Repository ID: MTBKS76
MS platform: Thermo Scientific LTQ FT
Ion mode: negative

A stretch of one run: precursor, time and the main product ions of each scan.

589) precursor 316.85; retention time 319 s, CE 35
(232.78,9)
(270.73,100)

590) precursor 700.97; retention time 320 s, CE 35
(468.80,1)
(526.45,6)
(532.52,2)
(564.70,100)
(566.43,10)
(612.50,2)
(614.34,13)
(615.42,2)
(616.44,6)
(618.55,1)
(656.85,2)
(657.53,2)
(658.44,2)

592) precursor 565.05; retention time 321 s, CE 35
(210.93,3)
(241.01,1)
(322.96,100)
(324.11,10)
(384.92,1)
(390.77,1)
(402.94,2)
(408.87,1)
(428.69,7)
(430.65,3)
(478.50,3)
(479.54,2)
(480.59,6)
(482.64,8)
(517.53,4)

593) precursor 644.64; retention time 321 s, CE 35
(332.98,5)
(450.68,2)
(452.68,1)
(466.61,2)
(468.58,12)
(470.67,8)
(472.73,2)
(476.59,4)
(482.77,1)
(504.73,2)
(506.56,4)
(556.38,3)
(558.49,13)
(560.42,100)
(561.32,1)
(600.94,2)
(642.56,9)

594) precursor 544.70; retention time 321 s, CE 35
(232.92,3)
(368.67,4)
(406.75,12)
(408.72,7)
(456.53,2)
(458.62,5)
(460.53,100)
(461.78,2)

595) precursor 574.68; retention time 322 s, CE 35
(232.87,50)
(240.90,9)
(323.03,89)
(324.08,8)
(333.08,81)
(348.62,10)
(362.55,7)
(378.09,12)
(392.86,15)
(395.00,20)
(435.04,18)
(436.86,21)
(438.74,9)
(440.84,29)
(474.79,8)
(482.94,30)
(484.06,12)
(486.69,31)
(488.67,100)
(489.98,14)
(490.69,83)
(491.76,7)
(514.75,8)
(527.70,29)
(528.88,16)
(529.88,23)
(530.91,14)
(555.02,10)

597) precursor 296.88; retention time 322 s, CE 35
(128.87,100)
(130.02,1)
(212.64,39)
(213.84,2)

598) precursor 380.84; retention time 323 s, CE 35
(128.95,2)
(198.82,1)
(212.66,4)
(268.02,2)
(269.11,2)
(296.56,100)
(297.63,2)

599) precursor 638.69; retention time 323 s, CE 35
(458.04,1)
(466.50,4)
(470.53,11)
(482.70,1)
(550.48,2)
(551.63,3)
(552.64,14)
(554.29,100)
(555.62,3)
(590.55,1)

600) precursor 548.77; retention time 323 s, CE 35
(296.60,3)
(323.00,8)
(380.48,30)
(383.10,1)
(386.56,3)
(428.67,3)
(442.67,1)
(458.56,1)
(460.62,2)
(462.01,35)
(462.93,43)
(464.12,100)
(464.81,61)
(465.80,5)
(488.50,2)
(500.85,1)
(501.80,2)

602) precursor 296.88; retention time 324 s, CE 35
(128.81,100)
(129.91,1)
(212.66,40)

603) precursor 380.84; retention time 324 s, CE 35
(128.88,2)
(212.93,3)
(268.08,1)
(296.56,100)
(297.52,3)

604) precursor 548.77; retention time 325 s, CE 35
(296.69,5)
(380.50,44)
(386.66,2)
(428.62,2)
(462.19,2)
(463.10,2)
(464.34,100)
(488.48,3)

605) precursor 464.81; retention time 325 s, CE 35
(296.62,16)
(379.78,8)
(380.45,100)

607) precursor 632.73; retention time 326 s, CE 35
(296.66,2)
(333.08,1)
(380.45,8)
(464.39,32)
(470.50,3)
(526.51,3)
(546.44,4)
(547.76,13)
(548.37,100)
(549.39,3)
(556.34,1)
(568.46,1)
(572.42,4)
(585.79,1)
(586.49,3)

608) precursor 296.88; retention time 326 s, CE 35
(128.80,100)
(129.92,1)
(212.74,45)

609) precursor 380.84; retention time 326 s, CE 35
(128.91,2)
(212.91,4)
(296.60,100)
(297.57,2)

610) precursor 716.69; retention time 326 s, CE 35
(380.43,6)
(464.35,9)
(547.74,5)
(548.35,44)
(550.42,12)
(580.52,3)
(609.67,1)
(610.50,2)
(629.77,1)
(630.58,4)
(632.31,100)
(652.44,2)
(656.38,2)
(670.48,5)

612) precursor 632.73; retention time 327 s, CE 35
(296.72,2)
(380.44,7)
(464.38,29)
(470.57,3)
(512.56,1)
(526.48,3)
(545.87,1)
(546.61,3)
(548.33,100)
(549.38,3)
(556.45,1)
(568.53,1)
(572.56,5)
(586.61,3)

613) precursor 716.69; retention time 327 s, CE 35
(380.56,8)
(464.31,11)
(548.33,63)
(550.53,9)
(580.33,4)
(610.40,2)
(629.67,2)
(630.56,4)
(631.67,12)
(632.31,100)
(633.30,1)
(652.31,2)
(656.29,2)
(670.23,5)

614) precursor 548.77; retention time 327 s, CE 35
(296.69,4)
(380.53,50)
(386.61,1)
(464.35,100)
(465.36,1)
(488.50,2)

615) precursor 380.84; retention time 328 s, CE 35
(128.94,2)
(212.76,4)
(296.59,100)
(297.61,3)

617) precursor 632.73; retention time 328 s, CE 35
(296.63,2)
(380.42,8)
(464.38,29)
(470.46,1)
(526.42,2)
(547.69,7)
(548.32,100)
(549.40,2)
(572.42,1)
(586.67,1)

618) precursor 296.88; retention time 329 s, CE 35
(128.90,100)
(129.94,1)
(212.68,41)

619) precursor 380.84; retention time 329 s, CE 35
(128.94,3)
(212.79,5)
(296.58,100)
(297.56,2)

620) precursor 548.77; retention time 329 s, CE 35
(296.60,5)
(380.48,48)
(464.36,100)
(465.35,2)

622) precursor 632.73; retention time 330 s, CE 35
(296.72,1)
(380.55,9)
(464.40,31)
(465.58,1)
(546.53,2)
(548.32,100)
(549.42,3)

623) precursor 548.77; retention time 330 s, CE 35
(296.63,6)
(380.47,55)
(462.65,2)
(464.33,100)
(465.26,2)
(502.79,2)

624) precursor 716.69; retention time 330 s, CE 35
(296.77,1)
(380.61,7)
(464.37,13)
(547.72,5)
(548.39,61)
(550.55,2)
(580.31,2)
(628.27,1)
(630.45,8)
(631.61,10)
(632.30,100)
(668.30,3)
(669.59,1)
(670.38,2)
(691.22,2)
(692.40,2)

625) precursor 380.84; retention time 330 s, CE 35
(128.92,2)
(212.83,4)
(245.02,1)
(296.57,100)
(297.60,2)

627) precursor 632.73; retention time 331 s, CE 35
(296.61,2)
(380.48,8)
(464.34,34)
(546.43,6)
(548.28,100)
(549.26,2)
(586.76,3)

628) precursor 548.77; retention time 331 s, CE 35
(296.70,4)
(380.47,55)
(462.62,1)
(463.77,9)
(464.38,100)
(502.81,1)

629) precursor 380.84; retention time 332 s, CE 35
(128.86,2)
(212.81,3)
(296.59,100)
(297.65,2)

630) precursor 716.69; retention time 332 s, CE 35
(380.56,6)
(441.00,3)
(464.42,18)
(546.24,1)
(547.73,5)
(548.37,75)
(549.26,3)
(550.57,3)
(580.23,2)
(610.16,2)
(616.70,1)
(628.42,6)
(630.37,56)
(631.74,25)
(632.37,100)
(656.50,3)
(668.34,13)
(669.64,2)
(670.43,5)
(671.03,2)
(680.66,2)
(692.51,1)
(696.55,6)
(698.61,10)
(714.36,1)
(716.38,1)

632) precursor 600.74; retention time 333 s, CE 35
(382.91,3)
(494.53,5)
(500.92,4)
(502.82,2)
(512.65,2)
(514.55,100)
(515.79,16)
(516.58,66)
(517.68,9)
(528.71,1)
(534.40,1)
(552.51,4)
(554.45,18)
(555.39,2)
(556.04,1)
(580.94,1)
(582.59,18)
(583.80,3)
(584.65,1)
(597.51,2)

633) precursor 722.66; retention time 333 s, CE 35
(550.35,4)
(551.60,1)
(552.46,7)
(554.57,2)
(592.50,3)
(634.19,7)
(635.63,3)
(636.33,22)
(637.56,3)
(638.32,30)
(639.33,2)
(674.37,3)
(676.27,100)
(677.26,3)

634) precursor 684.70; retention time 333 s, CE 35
(470.48,2)
(514.61,4)
(516.10,5)
(516.76,1)
(551.90,4)
(578.39,1)
(596.47,3)
(597.75,7)
(598.42,100)
(599.36,20)
(599.98,10)
(600.58,70)
(601.58,3)
(605.64,1)
(617.58,1)
(622.73,3)
(636.51,9)
(637.44,15)
(638.65,19)
(647.47,1)
(660.08,3)
(660.79,2)
(664.46,9)
(665.56,10)
(666.64,9)
(667.64,2)
(668.56,1)
(669.54,1)

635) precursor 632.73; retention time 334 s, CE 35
(296.72,1)
(380.39,8)
(464.29,27)
(470.70,1)
(526.54,1)
(544.67,1)
(546.53,12)
(548.30,100)
(549.13,1)
(549.73,1)
(572.44,1)
(584.55,4)
(585.70,2)
(586.69,5)
(587.60,2)
(612.68,3)
(614.57,3)
(615.78,1)

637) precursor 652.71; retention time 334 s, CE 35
(229.01,2)
(298.46,2)
(336.95,3)
(341.10,6)
(462.87,3)
(480.88,7)
(481.98,7)
(482.67,17)
(486.41,2)
(518.37,6)
(519.78,2)
(520.78,3)
(524.67,3)
(543.87,3)
(554.05,2)
(564.41,8)
(566.58,100)
(567.67,41)
(568.58,81)
(569.69,17)
(604.71,26)
(605.74,20)
(606.70,10)
(616.47,7)
(632.73,48)
(633.94,42)
(634.74,88)
(635.87,13)

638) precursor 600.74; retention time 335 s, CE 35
(258.77,4)
(382.96,4)
(426.94,4)
(428.84,10)
(431.79,4)
(434.07,4)
(443.06,5)
(454.98,5)
(466.54,4)
(500.96,42)
(501.85,7)
(503.04,11)
(504.09,4)
(513.54,8)
(514.61,30)
(515.78,32)
(516.66,100)
(517.66,77)
(552.85,17)
(553.72,10)
(554.78,21)
(555.96,13)
(580.70,56)
(581.66,26)
(582.66,53)
(583.76,22)
(584.61,13)
(599.23,11)

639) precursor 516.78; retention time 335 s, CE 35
(207.04,4)
(245.09,6)
(304.10,2)
(333.03,2)
(334.82,1)
(343.87,9)
(345.75,4)
(346.88,2)
(347.79,3)
(368.94,3)
(370.09,2)
(370.79,28)
(380.72,1)
(383.52,5)
(384.62,3)
(417.93,3)
(418.83,2)
(431.86,7)
(432.83,2)
(456.44,2)
(457.83,3)
(470.51,100)
(471.20,2)
(480.74,2)
(496.88,5)
(497.86,9)
(498.81,27)
(499.65,25)

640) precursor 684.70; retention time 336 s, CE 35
(315.06,20)
(329.17,28)
(340.94,25)
(498.82,23)
(501.98,14)
(512.86,37)
(513.88,100)
(514.80,33)
(515.84,20)
(519.52,11)
(537.82,20)
(538.69,10)
(550.81,21)
(551.78,56)
(552.78,41)
(578.77,17)
(597.65,19)
(598.83,40)
(599.84,32)
(600.97,10)
(636.70,26)
(637.59,10)
(647.50,9)
(664.55,54)
(665.77,54)
(666.75,61)
(667.72,31)
(668.55,13)

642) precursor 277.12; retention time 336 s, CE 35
(96.89,6)
(112.98,1)
(130.98,95)
(132.10,2)
(144.96,100)
(145.80,1)
(214.85,3)
(257.92,2)

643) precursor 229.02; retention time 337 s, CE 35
(78.90,5)
(96.91,62)
(130.97,18)
(132.00,87)
(144.98,100)
(145.96,5)
(211.02,3)

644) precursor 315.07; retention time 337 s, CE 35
(112.93,6)
(114.04,3)
(114.99,2)
(127.05,5)
(128.07,1)
(130.97,56)
(131.92,100)
(144.93,75)
(145.95,5)
(216.99,1)
(297.05,3)

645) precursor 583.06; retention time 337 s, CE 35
(225.25,11)
(329.24,31)
(330.29,19)
(338.89,19)
(354.17,11)
(363.19,25)
(397.74,15)
(410.99,20)
(412.65,17)
(436.92,20)
(438.03,23)
(443.80,24)
(448.94,13)
(450.59,11)
(466.60,36)
(467.95,14)
(475.79,26)
(486.26,14)
(496.78,13)
(501.69,14)
(508.69,17)
(537.06,10)
(537.80,26)
(563.06,20)
(563.71,100)
(564.70,35)
(565.87,19)
(566.57,17)

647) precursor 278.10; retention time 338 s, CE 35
(96.97,3)
(113.00,2)
(130.93,89)
(132.01,33)
(144.94,100)
(145.94,8)

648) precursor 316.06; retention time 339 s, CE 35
(114.00,1)
(114.99,2)
(130.93,10)
(131.91,100)
(133.07,3)
(144.92,16)
(224.94,3)

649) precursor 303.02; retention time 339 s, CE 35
(114.87,3)
(131.95,100)
(133.01,5)
(241.97,1)
(284.04,3)

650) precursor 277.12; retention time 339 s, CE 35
(96.91,16)
(112.96,2)
(131.04,86)
(131.91,3)
(140.04,2)
(145.02,100)
(229.99,1)
(258.94,3)

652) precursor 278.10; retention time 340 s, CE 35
(96.95,52)
(112.80,1)
(130.96,100)
(131.92,100)
(145.07,89)
(146.00,9)
(148.90,1)
(217.05,1)
(232.98,1)
(234.68,3)
(239.02,3)
(241.20,1)
(242.04,3)
(258.94,2)
(262.08,2)
